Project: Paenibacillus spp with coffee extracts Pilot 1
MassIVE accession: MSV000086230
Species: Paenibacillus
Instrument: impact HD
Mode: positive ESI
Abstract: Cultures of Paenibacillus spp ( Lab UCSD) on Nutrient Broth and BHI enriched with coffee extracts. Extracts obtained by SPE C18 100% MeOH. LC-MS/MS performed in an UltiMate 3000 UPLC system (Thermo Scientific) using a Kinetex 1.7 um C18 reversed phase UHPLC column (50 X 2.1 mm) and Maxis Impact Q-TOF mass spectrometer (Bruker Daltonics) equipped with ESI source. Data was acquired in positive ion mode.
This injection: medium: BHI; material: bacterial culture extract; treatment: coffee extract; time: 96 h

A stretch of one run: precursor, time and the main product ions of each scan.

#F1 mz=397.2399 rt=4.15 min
#m/z (Th)  Int.
110.0326  247
149.0896  248
233.1577  550
249.1774  530
261.1768  416
265.1505  4658
266.1537  1001
267.1556  315
321.1576  284
339.1725  647
351.2322  475
355.1926  237
357.1875  250
397.2395  10000

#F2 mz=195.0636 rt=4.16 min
#m/z (Th)  Int.
70.0221  328
83.0195  820
98.0224  356
109.0038  370
110.0352  2913
123.0091  1532
138.0348  10000
139.0382  537
195.0634  2368

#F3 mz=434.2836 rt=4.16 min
#m/z (Th)  Int.
119.0381  1637
120.0467  1449
250.1992  430
268.2112  632
352.2538  358
370.2642  5703
371.2676  1517
388.2759  10000
389.2787  2749
416.2711  801
434.2824  1604

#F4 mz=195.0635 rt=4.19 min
#m/z (Th)  Int.
83.0187  954
98.0222  363
109.0043  584
110.0353  2964
123.0089  1831
138.0347  10000
139.0376  603
154.0444  451
195.0629  2412

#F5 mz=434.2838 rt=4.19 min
#m/z (Th)  Int.
119.0390  1663
120.0465  1357
131.0538  417
250.1980  656
268.2098  585
352.2557  373
370.2635  5142
371.2661  1547
388.2746  10000
389.2789  3257
390.2789  514
416.2714  901
417.2747  363
434.2845  1653

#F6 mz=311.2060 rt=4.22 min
#m/z (Th)  Int.
79.0118  580
98.9379  644
103.0170  1052
105.0330  10000
106.0372  446
110.0351  382
120.0482  338
136.0489  328
147.0875  586
155.0547  398
179.1160  351
200.1404  443
248.1508  309
311.2033  1335

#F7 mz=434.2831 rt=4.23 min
#m/z (Th)  Int.
70.0211  592
105.0343  805
119.0391  1638
120.0454  2446
132.0468  568
207.0933  765
216.9303  552
370.2643  5405
371.2679  2048
388.2752  10000
389.2816  1949
390.2804  639
416.2698  703
434.2836  1472

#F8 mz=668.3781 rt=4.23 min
#m/z (Th)  Int.
116.0344  837
183.1235  4019
211.1230  3188
248.0823  1117
311.2071  999
315.1694  10000
316.1698  1443
321.1909  970
326.1964  2205
343.1628  5815
344.1666  1321
345.1818  1149
355.1691  1256
377.2208  1127

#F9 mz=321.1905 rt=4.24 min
#m/z (Th)  Int.
70.0210  573
98.9401  355
105.0320  288
107.0514  297
110.0356  1283
145.0712  305
279.1803  339
321.1904  10000

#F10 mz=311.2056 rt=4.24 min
#m/z (Th)  Int.
79.0123  720
91.0143  457
103.0157  1377
105.0329  10000
106.0366  1053
107.0474  520
110.0328  466
116.9496  680
120.0461  529
149.1021  435
155.0533  440
156.0528  547
207.1613  444
311.2064  1737

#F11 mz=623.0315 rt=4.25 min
#m/z (Th)  Int.
289.9280  882
331.9414  1393
351.9502  880
393.9618  2246
413.9689  1437
415.9643  1393
455.9816  2094
457.9774  673
475.9888  2205
477.9844  3716
540.0037  10000
541.0048  885
558.0143  3290
623.0317  8502

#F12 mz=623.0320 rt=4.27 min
#m/z (Th)  Int.
289.9276  814
331.9407  1388
351.9489  1138
393.9623  2833
413.9688  1734
415.9640  1342
455.9818  1987
457.9786  753
475.9888  2305
477.9850  3811
540.0033  10000
541.0049  823
558.0153  3337
623.0315  7472

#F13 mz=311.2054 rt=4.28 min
#m/z (Th)  Int.
79.0159  563
95.0479  759
98.9374  1194
105.0329  8530
110.0338  974
111.0080  925
125.0261  656
153.0265  3511
181.0950  1121
191.0802  1361
209.0940  10000
210.0963  1091
237.0935  866
311.2056  832

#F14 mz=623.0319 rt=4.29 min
#m/z (Th)  Int.
289.9278  851
331.9420  1310
351.9489  938
393.9621  2430
413.9698  1696
415.9648  1346
455.9810  2162
457.9763  600
475.9890  2522
477.9848  3870
540.0033  10000
541.0067  1058
558.0146  3376
623.0308  8512

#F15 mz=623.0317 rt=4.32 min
#m/z (Th)  Int.
289.9284  789
331.9412  1440
351.9485  1016
353.9442  574
393.9613  2544
413.9686  1778
415.9649  1426
455.9822  2050
475.9877  2417
477.9841  4131
540.0035  10000
541.0072  872
558.0149  3213
623.0321  8739

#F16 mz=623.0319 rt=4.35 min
#m/z (Th)  Int.
289.9271  845
331.9418  1390
351.9499  1099
393.9624  2535
413.9681  1604
415.9645  1606
455.9817  2120
457.9767  762
475.9879  2549
477.9846  3692
540.0037  10000
541.0045  1063
558.0144  3489
623.0311  8269

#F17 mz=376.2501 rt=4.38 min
#m/z (Th)  Int.
125.0377  313
208.1217  576
209.1060  2212
210.1081  261
218.1069  927
219.0917  298
275.1588  1242
292.1871  2910
293.1725  1940
294.1740  262
302.1718  3477
303.1751  709
358.2378  356
376.2498  10000

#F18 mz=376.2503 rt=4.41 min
#m/z (Th)  Int.
125.0375  443
126.0215  282
208.1223  709
209.1058  2244
218.1066  1100
219.0919  298
275.1589  1379
292.1868  3042
293.1722  1907
294.1739  291
302.1715  3970
303.1762  667
358.2375  375
376.2495  10000

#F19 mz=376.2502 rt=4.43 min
#m/z (Th)  Int.
125.0375  368
126.0219  468
208.1218  611
209.1062  2465
210.0914  274
218.1075  1187
275.1601  1689
276.1650  273
292.1864  3440
293.1723  1672
302.1716  4011
303.1754  630
358.2391  333
376.2493  10000

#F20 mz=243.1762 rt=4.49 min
#m/z (Th)  Int.
95.0464  734
98.0225  547
98.9373  10000
102.9308  389
109.0656  559
116.9514  4143
120.0460  1666
130.0310  460
134.9654  1301
139.9708  394
152.9772  609
154.0451  1447
158.9681  389
172.0845  365

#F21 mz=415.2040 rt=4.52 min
#m/z (Th)  Int.
91.0143  383
107.0486  1171
117.0360  370
119.0511  10000
120.0544  933
133.0321  308
135.0488  1444

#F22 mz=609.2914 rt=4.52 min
#m/z (Th)  Int.
107.0489  695
119.0511  6465
120.0548  687
135.0486  1871
136.0527  309
195.0635  10000
196.0659  1329
351.1702  477
369.1827  593
415.2046  335
437.1841  864
438.1895  463

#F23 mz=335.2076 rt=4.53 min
#m/z (Th)  Int.
98.9372  1122
104.9547  500
110.0366  1842
123.0446  397
130.0339  387
151.0908  370
169.0711  360
181.0504  440
274.9544  532
292.9745  693
297.1622  892
335.2065  10000

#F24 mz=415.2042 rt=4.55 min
#m/z (Th)  Int.
91.0137  317
107.0493  1011
119.0512  10000
120.0543  1131
135.0483  1553
155.0529  627
210.1981  456
297.1586  594
315.1698  1011

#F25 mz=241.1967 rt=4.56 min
#m/z (Th)  Int.
67.0079  359
69.0259  338
81.0286  1031
83.0438  507
93.0313  1381
95.0474  835
97.0256  657
98.9373  10000
107.0502  782
116.9518  3040
134.9652  1332
135.0849  638
149.1022  347
152.9796  703

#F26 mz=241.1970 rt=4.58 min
#m/z (Th)  Int.
69.0252  854
81.0290  667
83.0442  613
93.0303  924
95.0473  787
97.0275  679
97.0645  578
98.9376  10000
107.0501  978
116.9513  4973
134.9645  1860
135.0863  584
149.1024  607
152.9783  803

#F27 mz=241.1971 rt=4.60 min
#m/z (Th)  Int.
69.0266  468
81.0271  364
93.0305  704
95.0450  687
97.0278  413
98.9375  10000
111.0437  472
116.9507  4058
119.0501  343
134.9643  1744
135.0854  500
139.9713  378
152.9765  881
153.0981  354

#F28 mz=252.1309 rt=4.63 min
#m/z (Th)  Int.
169.0504  340
181.0504  500
182.0576  764
183.0658  836
208.0644  674
209.0720  10000
210.0776  1572
252.1308  4202

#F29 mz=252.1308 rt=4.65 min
#m/z (Th)  Int.
130.0326  421
142.0321  401
169.0491  394
182.0570  884
183.0661  1169
197.0708  398
208.0645  961
209.0724  10000
210.0775  1774
252.1310  4277

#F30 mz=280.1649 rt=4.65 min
#m/z (Th)  Int.
105.0342  1622
108.0320  2281
117.0353  1877
121.0413  5908
129.0361  1063
130.0326  1070
163.0948  10000
178.0519  1050
191.0610  2234
204.0681  1272
205.0775  1514
218.0857  1487
238.1125  2059
280.1640  9756

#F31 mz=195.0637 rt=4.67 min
#m/z (Th)  Int.
83.0195  724
107.0241  2542
108.0305  565
110.0355  2484
123.0086  1573
135.0609  674
136.0674  639
138.0346  10000
139.0376  449
150.0859  448
151.0934  1565
154.0439  385
193.1448  464
195.0633  2371

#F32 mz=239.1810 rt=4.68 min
#m/z (Th)  Int.
93.0302  530
95.0469  1039
98.9372  10000
105.0340  800
107.0466  659
109.0657  923
116.9520  2744
119.0531  551
122.0500  436
134.9645  1415
139.9706  385
147.0875  402
152.9803  791
161.1057  410

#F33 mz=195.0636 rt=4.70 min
#m/z (Th)  Int.
83.0193  757
107.0232  1831
108.0310  523
109.0028  536
110.0354  2859
123.0093  2007
135.0601  593
136.0676  552
138.0346  10000
139.0376  576
150.0853  495
151.0931  1199
193.1460  533
195.0637  2646

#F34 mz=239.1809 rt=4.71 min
#m/z (Th)  Int.
81.0291  995
95.0466  775
98.9375  10000
105.0347  514
107.0512  555
109.0644  780
116.9514  5088
121.0673  523
134.9652  2220
139.9713  454
149.0757  445
152.9778  821
165.1104  1302
191.1304  936

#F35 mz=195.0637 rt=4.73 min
#m/z (Th)  Int.
70.0220  407
83.0197  930
107.0237  1565
108.0318  1143
109.0042  402
110.0352  2296
123.0095  1895
135.0595  584
138.0348  10000
139.0381  708
150.0852  538
151.0928  1720
193.1447  699
195.0631  2573

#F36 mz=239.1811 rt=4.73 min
#m/z (Th)  Int.
91.0157  499
93.0312  445
95.0469  935
98.9375  10000
105.0337  305
116.9520  3174
119.0511  317
134.9660  2015
152.9761  412
158.9682  330
191.1323  317

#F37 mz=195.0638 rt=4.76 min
#m/z (Th)  Int.
83.0197  852
98.0218  327
107.0239  806
108.0332  920
109.0028  721
110.0354  3140
123.0092  2231
135.0604  609
138.0348  10000
139.0386  683
151.0932  1042
154.0441  341
193.1452  376
195.0631  2418

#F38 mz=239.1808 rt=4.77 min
#m/z (Th)  Int.
98.9373  10000
116.9515  3271
134.9640  1234
135.0602  349
149.0797  356
152.9760  406
158.9688  475

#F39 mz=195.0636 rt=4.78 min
#m/z (Th)  Int.
70.0206  347
83.0192  1122
98.0220  345
108.0313  974
109.0033  510
110.0354  3020
123.0089  2039
135.0604  439
138.0348  10000
139.0382  677
150.0848  438
151.0938  653
154.0433  480
195.0631  2864

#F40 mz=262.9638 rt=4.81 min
#m/z (Th)  Int.
98.9369  2842
102.9318  693
107.0132  836
110.0363  565
120.0489  1032
132.0495  512
134.9714  693
170.0717  550
208.0668  550
222.0791  829
223.0892  10000
224.0942  1183

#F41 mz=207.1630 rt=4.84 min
#m/z (Th)  Int.
121.0419  10000
122.0486  2073
123.0575  844
125.0734  402
149.0781  1487
150.0865  1064
164.1035  1254
165.1107  5620
166.1148  445
192.1367  942
207.1627  3445

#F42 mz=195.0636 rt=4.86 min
#m/z (Th)  Int.
83.0195  1022
109.0035  335
110.0353  3313
123.0092  2181
138.0349  10000
139.0382  394
195.0636  2866

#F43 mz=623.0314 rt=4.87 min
#m/z (Th)  Int.
331.9420  1424
333.9380  597
351.9474  714
393.9615  2143
413.9690  1433
415.9648  1341
455.9828  1921
457.9796  663
475.9896  2381
477.9850  3531
540.0035  10000
541.0064  750
558.0159  3094
623.0325  7942

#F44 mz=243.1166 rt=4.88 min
#m/z (Th)  Int.
98.0239  565
98.9375  10000
116.9518  3484
120.0471  992
134.9663  1272
148.0553  366
150.0867  350
152.9760  341
153.0390  325
154.0432  1448
157.9827  305
198.0931  520
199.1010  488
241.1509  610

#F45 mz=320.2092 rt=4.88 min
#m/z (Th)  Int.
70.0218  431
98.9368  425
104.9550  956
120.0466  10000
121.0501  1119
131.0180  800
166.0580  1957

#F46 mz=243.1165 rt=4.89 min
#m/z (Th)  Int.
70.0203  927
98.9372  10000
102.9327  623
108.0333  581
110.0369  698
116.9508  4534
120.0456  1167
121.0419  570
134.9660  1508
152.9770  1337
153.0375  656
154.0466  863
199.0967  709
243.1191  634

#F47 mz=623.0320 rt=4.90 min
#m/z (Th)  Int.
289.9298  702
331.9418  1391
351.9497  961
393.9619  2138
413.9695  1467
415.9644  1633
455.9833  2118
457.9769  864
475.9893  2377
477.9843  4618
540.0037  10000
541.0052  982
558.0147  3467
623.0319  9440

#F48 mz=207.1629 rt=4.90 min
#m/z (Th)  Int.
82.0126  386
121.0423  10000
122.0493  2019
123.0567  421
125.0735  1158
149.0759  2341
150.0841  1187
164.1033  1002
165.1104  7368
166.1159  365
177.1137  351
192.1395  942
207.1635  4236

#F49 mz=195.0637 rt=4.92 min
#m/z (Th)  Int.
70.0210  362
83.0192  917
109.0035  478
110.0352  3276
111.0195  326
123.0093  1838
138.0344  10000
139.0368  501
154.0458  349
195.0634  2742

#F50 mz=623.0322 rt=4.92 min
#m/z (Th)  Int.
290.9097  630
331.9420  1400
351.9501  894
393.9615  2315
413.9692  1439
415.9649  1383
455.9811  1997
457.9793  695
475.9890  2381
477.9835  3932
540.0031  10000
541.0040  926
558.0135  3081
623.0316  8309

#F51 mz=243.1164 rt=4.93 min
#m/z (Th)  Int.
98.9376  10000
102.9323  642
103.0178  518
107.0249  504
116.9523  4741
120.0474  1553
124.0536  952
134.9640  2781
139.9675  856
152.9784  1360
154.0450  2927
199.0940  531
241.1559  745
243.1161  573

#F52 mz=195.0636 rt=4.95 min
#m/z (Th)  Int.
83.0190  813
98.0219  358
109.0034  375
110.0353  2883
123.0091  1646
138.0346  10000
139.0372  397
195.0632  3113

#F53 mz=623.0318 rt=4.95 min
#m/z (Th)  Int.
289.9287  824
331.9425  1387
351.9490  979
393.9628  2227
413.9692  1693
415.9651  1510
455.9817  2117
457.9783  588
475.9881  2440
477.9853  3968
540.0034  10000
541.0076  1065
558.0143  3494
623.0318  9403

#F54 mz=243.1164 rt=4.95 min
#m/z (Th)  Int.
98.9372  10000
103.0169  587
116.9508  3904
120.0464  1165
121.0408  307
122.0480  345
124.0533  447
134.9657  754
152.9764  405
154.0433  708
199.0964  433

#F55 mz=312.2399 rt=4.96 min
#m/z (Th)  Int.
81.0272  775
112.0767  1022
116.0723  7388
128.0734  7661
154.0913  734
170.0898  931
194.1276  907
195.1372  1146
196.1451  2053
210.1644  1254
214.1573  10000
215.1602  874
294.2272  1863
312.2378  915

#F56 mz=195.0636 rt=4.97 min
#m/z (Th)  Int.
83.0191  862
109.0046  512
110.0358  2585
123.0090  1556
138.0348  10000
139.0397  466
154.0430  306
195.0638  2489

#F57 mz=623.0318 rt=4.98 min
#m/z (Th)  Int.
331.9416  1320
351.9494  1036
353.9454  652
393.9620  2540
413.9695  1546
415.9644  1244
455.9815  2212
457.9763  710
475.9890  2301
477.9849  4274
540.0029  10000
541.0061  1039
558.0142  3554
623.0314  9500

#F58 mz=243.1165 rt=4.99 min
#m/z (Th)  Int.
98.0234  724
98.9373  10000
116.9504  3896
120.0472  1522
124.0535  851
134.9650  1974
150.0831  463
152.9779  532
154.0443  1389

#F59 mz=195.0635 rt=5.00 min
#m/z (Th)  Int.
70.0218  418
83.0192  466
98.0219  428
109.0040  484
110.0352  2773
111.0203  311
123.0089  1841
138.0349  10000
139.0371  549
154.0433  437
195.0644  2737

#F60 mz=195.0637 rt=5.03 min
#m/z (Th)  Int.
83.0193  759
109.0033  433
110.0351  2681
123.0090  1797
138.0348  10000
139.0379  783
154.0439  457
195.0627  2527

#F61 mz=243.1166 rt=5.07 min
#m/z (Th)  Int.
70.0219  409
98.0218  1407
98.9372  10000
99.9404  719
116.9504  5215
120.0462  1823
124.0547  459
134.9662  1240
148.0551  626
152.9782  806
154.0438  1450

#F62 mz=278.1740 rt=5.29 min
#m/z (Th)  Int.
91.0145  601
105.0328  1296
117.0354  1375
120.9954  675
148.9937  10000
149.9959  1218
179.0608  853
191.0614  1616
192.0688  582
204.0715  685
205.0762  1567
218.0889  1099
233.1107  1444
271.0740  468

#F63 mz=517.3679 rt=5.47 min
#m/z (Th)  Int.
104.9565  559
186.9701  2908
187.9735  314
228.9621  323
268.9887  458
517.3660  10000

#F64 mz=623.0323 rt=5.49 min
#m/z (Th)  Int.
287.9312  755
289.9274  764
331.9413  1576
351.9492  858
393.9618  2435
413.9709  2044
415.9651  1607
455.9807  2506
475.9890  2617
477.9842  3998
540.0032  10000
541.0059  1027
558.0146  3382
623.0316  8459

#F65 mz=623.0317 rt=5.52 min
#m/z (Th)  Int.
289.9278  836
331.9417  1548
351.9488  1216
393.9621  2462
413.9700  1515
415.9637  1320
455.9822  2370
457.9789  847
475.9889  2692
477.9840  4445
540.0027  10000
541.0060  966
558.0142  3476
623.0315  8778

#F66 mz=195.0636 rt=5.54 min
#m/z (Th)  Int.
83.0188  882
109.0034  506
110.0353  2418
123.0092  1741
138.0351  10000
139.0372  564
154.0449  340
195.0637  2874

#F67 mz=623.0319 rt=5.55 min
#m/z (Th)  Int.
269.9201  765
289.9290  828
331.9410  1365
393.9618  2498
413.9680  1548
415.9643  1242
455.9814  2273
457.9779  836
475.9888  2401
477.9845  3155
540.0037  10000
541.0058  994
558.0150  3524
623.0318  8962

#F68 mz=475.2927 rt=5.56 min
#m/z (Th)  Int.
104.9580  773
128.9205  422
166.9850  317
186.9697  638
195.0637  372
251.0280  10000
252.0325  1281
307.0965  6914
308.0987  1643
363.1608  6914
364.1677  1077
473.3383  2404

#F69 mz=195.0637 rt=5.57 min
#m/z (Th)  Int.
70.0218  359
83.0189  1055
98.0216  326
109.0040  603
110.0349  2664
123.0091  1663
138.0349  10000
139.0376  494
154.0416  357
195.0639  2212

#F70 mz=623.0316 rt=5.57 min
#m/z (Th)  Int.
289.9285  770
331.9422  1423
351.9476  824
393.9615  2273
413.9697  1661
415.9649  1311
455.9809  1839
457.9792  976
475.9875  2153
477.9846  3834
540.0028  10000
541.0068  878
558.0135  3308
623.0318  7498

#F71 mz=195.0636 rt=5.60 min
#m/z (Th)  Int.
83.0191  1044
109.0029  463
110.0353  2610
111.0189  301
123.0086  1664
124.0800  352
138.0347  10000
139.0383  484
154.0428  544
195.0633  3386

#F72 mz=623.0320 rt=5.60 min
#m/z (Th)  Int.
289.9282  702
331.9428  1230
351.9494  941
393.9608  1719
413.9686  1453
415.9651  1304
455.9819  1848
457.9788  567
475.9896  2337
477.9853  3232
540.0037  10000
541.0062  906
558.0140  3307
623.0324  8597

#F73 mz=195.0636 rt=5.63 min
#m/z (Th)  Int.
69.0012  494
70.0201  345
83.0185  370
98.0222  862
109.0033  588
110.0358  3486
111.0211  526
123.0094  2698
138.0350  10000
139.0385  565
154.0446  499
195.0634  2678

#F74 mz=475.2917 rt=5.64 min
#m/z (Th)  Int.
251.0286  10000
252.0319  1803
269.0405  370
307.0958  8140
308.0990  1534
363.1607  5708
364.1637  1398
419.2270  449

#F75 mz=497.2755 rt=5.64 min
#m/z (Th)  Int.
104.9561  391
182.9248  196
186.9707  1119
235.0292  219
268.9796  199
385.1517  547
441.2108  3071
442.2179  734
497.2756  10000

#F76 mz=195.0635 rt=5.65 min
#m/z (Th)  Int.
70.0209  320
83.0196  867
98.0228  488
109.0029  581
110.0351  2598
123.0098  1553
138.0349  10000
139.0380  602
154.0452  301
195.0634  2457

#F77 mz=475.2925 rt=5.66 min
#m/z (Th)  Int.
104.9542  446
251.0281  10000
252.0323  1533
307.0951  8242
308.0988  1932
363.1615  6108
364.1639  1147

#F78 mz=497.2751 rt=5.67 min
#m/z (Th)  Int.
104.9565  1069
182.9269  745
186.9694  1901
441.2117  4023
442.2132  702
443.2210  378
497.2739  10000

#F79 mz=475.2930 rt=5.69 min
#m/z (Th)  Int.
104.9562  629
147.0859  446
186.9695  397
251.0283  10000
252.0315  1735
307.0949  8975
308.0973  2170
363.1628  6411
364.1653  1833
365.1760  338

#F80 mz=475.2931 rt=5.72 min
#m/z (Th)  Int.
128.9206  339
147.0878  337
251.0279  10000
252.0330  1398
269.0371  493
307.0953  8359
308.0988  2021
363.1618  6885
364.1618  1024
365.1631  379
419.2271  523

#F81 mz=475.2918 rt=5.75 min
#m/z (Th)  Int.
104.9561  743
251.0286  10000
252.0320  1509
307.0958  7861
308.0981  1807
309.1017  490
363.1612  6650
364.1654  1344
419.2274  479

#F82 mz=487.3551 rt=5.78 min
#m/z (Th)  Int.
90.9358  239
104.9566  1139
164.9123  280
172.9508  404
186.9713  1495
283.2461  216
485.1070  518
487.3565  10000

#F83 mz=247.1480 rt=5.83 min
#m/z (Th)  Int.
107.0240  648
120.0461  2268
124.0533  10000
125.0551  520
148.0570  4612
154.0451  1793
165.0854  822

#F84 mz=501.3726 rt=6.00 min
#m/z (Th)  Int.
80.9058  197
104.9558  2764
128.9212  353
184.8641  765
186.9707  1326
187.9722  264
254.9622  228
501.3722  10000

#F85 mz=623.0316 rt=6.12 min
#m/z (Th)  Int.
228.9633  780
289.9288  861
331.9411  1296
351.9496  926
393.9619  2047
413.9691  1315
415.9653  1386
455.9801  2004
475.9898  2187
477.9853  3552
540.0034  10000
541.0075  942
558.0150  3378
623.0315  7509

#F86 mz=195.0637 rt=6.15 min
#m/z (Th)  Int.
83.0190  667
98.0224  385
109.0041  419
110.0348  2576
123.0084  1061
124.0795  318
138.0346  10000
139.0401  660
154.0432  452
195.0625  2128

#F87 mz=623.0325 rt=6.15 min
#m/z (Th)  Int.
289.9279  1212
331.9431  1482
351.9494  1081
393.9622  2129
413.9707  2020
415.9650  1514
455.9809  2230
457.9763  818
475.9897  2704
477.9839  4020
540.0027  10000
541.0061  1033
558.0145  3711
623.0306  9252

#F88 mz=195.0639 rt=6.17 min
#m/z (Th)  Int.
83.0187  900
98.0207  437
109.0025  524
110.0354  2329
111.0356  304
123.0096  906
138.0350  10000
139.0380  378
195.0631  2466

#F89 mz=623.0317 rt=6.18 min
#m/z (Th)  Int.
289.9292  681
331.9416  889
351.9489  779
393.9635  2039
413.9691  1774
415.9625  1073
455.9818  1800
457.9779  831
475.9880  2203
477.9841  4600
540.0040  10000
541.0059  884
558.0146  3625
623.0326  8122

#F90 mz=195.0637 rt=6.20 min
#m/z (Th)  Int.
69.0003  340
70.0223  302
83.0185  718
97.0008  378
110.0353  2859
123.0092  1642
138.0345  10000
139.0360  772
154.0448  337
195.0643  3145

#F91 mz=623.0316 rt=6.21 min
#m/z (Th)  Int.
289.9287  770
331.9414  1699
351.9494  825
393.9603  2470
413.9680  1644
415.9650  1526
455.9808  1853
457.9764  896
475.9872  2396
477.9848  3766
540.0041  10000
541.0053  1077
558.0140  3589
623.0312  8892
